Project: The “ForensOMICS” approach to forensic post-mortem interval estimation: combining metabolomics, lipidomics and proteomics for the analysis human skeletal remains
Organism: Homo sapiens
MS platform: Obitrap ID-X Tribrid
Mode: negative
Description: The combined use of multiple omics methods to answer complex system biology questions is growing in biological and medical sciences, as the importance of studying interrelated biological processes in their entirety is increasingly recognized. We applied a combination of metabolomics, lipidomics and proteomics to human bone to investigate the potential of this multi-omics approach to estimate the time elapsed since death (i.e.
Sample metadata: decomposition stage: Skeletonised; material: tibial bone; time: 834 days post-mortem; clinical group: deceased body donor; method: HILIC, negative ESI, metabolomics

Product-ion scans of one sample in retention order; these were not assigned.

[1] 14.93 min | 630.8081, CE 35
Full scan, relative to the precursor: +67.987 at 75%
m/z (Th): 560.429 490.582 222.884 174.955 164.926 161.063 128.096 84.042
RA: 0.41 0.38 0.55 1.00 0.86 0.38 0.38 0.38

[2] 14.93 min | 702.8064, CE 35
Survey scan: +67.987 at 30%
m/z (Th): 373.324 304.915 294.885 174.957 164.927
RA: 0.34 1.00 0.74 0.79 0.44

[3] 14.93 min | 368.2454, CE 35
m/z (Th): 324.092 298.017 296.098 224.076 223.928 134.146
RA: 1.00 0.35 0.59 0.34 0.41 0.39

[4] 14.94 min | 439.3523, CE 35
m/z (Th): 359.109 189.777 174.955 174.812 166.923 163.110 157.095 120.900
RA: 0.23 0.23 0.52 0.24 1.00 0.21 0.23 0.22

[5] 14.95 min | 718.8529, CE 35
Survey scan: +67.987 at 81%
m/z (Th): 482.981 378.919 315.868 294.880 242.942 174.956 169.212
RA: 0.23 0.35 0.26 0.30 0.58 1.00 0.21

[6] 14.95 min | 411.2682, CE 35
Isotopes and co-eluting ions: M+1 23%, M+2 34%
m/z (Th): 287.633 175.584 173.408 147.345 147.335 147.326 147.317 147.306 147.298 147.289 125.557 119.122 113.083 101.782 100.604 96.521 81.818 78.918 65.595
RA: 0.14 0.16 1.00 0.15 0.21 0.29 0.45 0.43 0.16 0.16 0.17 0.14 0.16 0.14 0.13 0.14 0.16 0.31 0.14

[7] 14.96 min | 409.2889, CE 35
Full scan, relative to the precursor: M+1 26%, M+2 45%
m/z (Th): 370.179 319.685 237.902 177.890 171.855 159.992 154.898
RA: 0.73 0.88 0.62 0.70 0.80 0.69 1.00

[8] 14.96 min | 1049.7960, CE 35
m/z (Th): 861.210 769.848 746.611 559.432 514.300 438.483 328.909 232.758 171.035 125.137
RA: 0.99 0.86 0.90 0.95 0.89 1.00 0.91 0.83 0.74 0.63

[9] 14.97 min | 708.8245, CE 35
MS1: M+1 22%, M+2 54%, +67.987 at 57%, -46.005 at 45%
m/z (Th): 613.739 368.890 310.932 300.902 274.052 232.914 228.908 222.076 174.957 164.928 138.062 108.085 85.888
RA: 0.36 0.64 0.34 0.50 0.36 0.46 0.36 0.31 1.00 0.72 0.30 0.32 0.33

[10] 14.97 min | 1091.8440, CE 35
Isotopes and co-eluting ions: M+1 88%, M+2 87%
m/z (Th): 980.273 558.514 404.685 245.736 244.857 219.122 211.814 160.878
RA: 0.94 1.00 0.84 0.88 0.87 0.75 0.85 0.80

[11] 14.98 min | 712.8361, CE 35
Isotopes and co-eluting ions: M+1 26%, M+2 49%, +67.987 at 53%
m/z (Th): 304.915 174.956 163.207 133.977
RA: 1.00 0.49 0.15 0.16

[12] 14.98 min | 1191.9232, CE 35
m/z (Th): 1055.867 1013.820 997.795 905.078 666.598 645.339 391.680 250.897 226.805
RA: 0.93 1.00 0.19 0.11 0.13 0.13 0.12 0.11 0.13

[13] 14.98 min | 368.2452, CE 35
m/z (Th): 332.339 324.092 296.098 280.250 273.146 257.147 130.944
RA: 0.46 1.00 0.82 0.36 0.33 0.43 0.31

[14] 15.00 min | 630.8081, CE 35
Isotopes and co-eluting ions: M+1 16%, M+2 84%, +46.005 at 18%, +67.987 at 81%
m/z (Th): 579.193 504.370 232.913 231.217 219.926 180.089 174.955 164.927 153.963 151.038 115.103 109.890 107.955 96.031
RA: 0.35 0.36 0.50 0.36 0.31 0.30 0.38 1.00 0.36 0.42 0.32 0.33 0.31 0.35

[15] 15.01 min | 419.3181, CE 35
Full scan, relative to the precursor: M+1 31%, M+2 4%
m/z (Th): 378.651 357.282 329.979 271.163 205.970 164.927 118.126 89.024 78.060 65.081
RA: 0.25 1.00 0.22 0.23 0.22 0.28 0.20 0.31 0.24 0.22
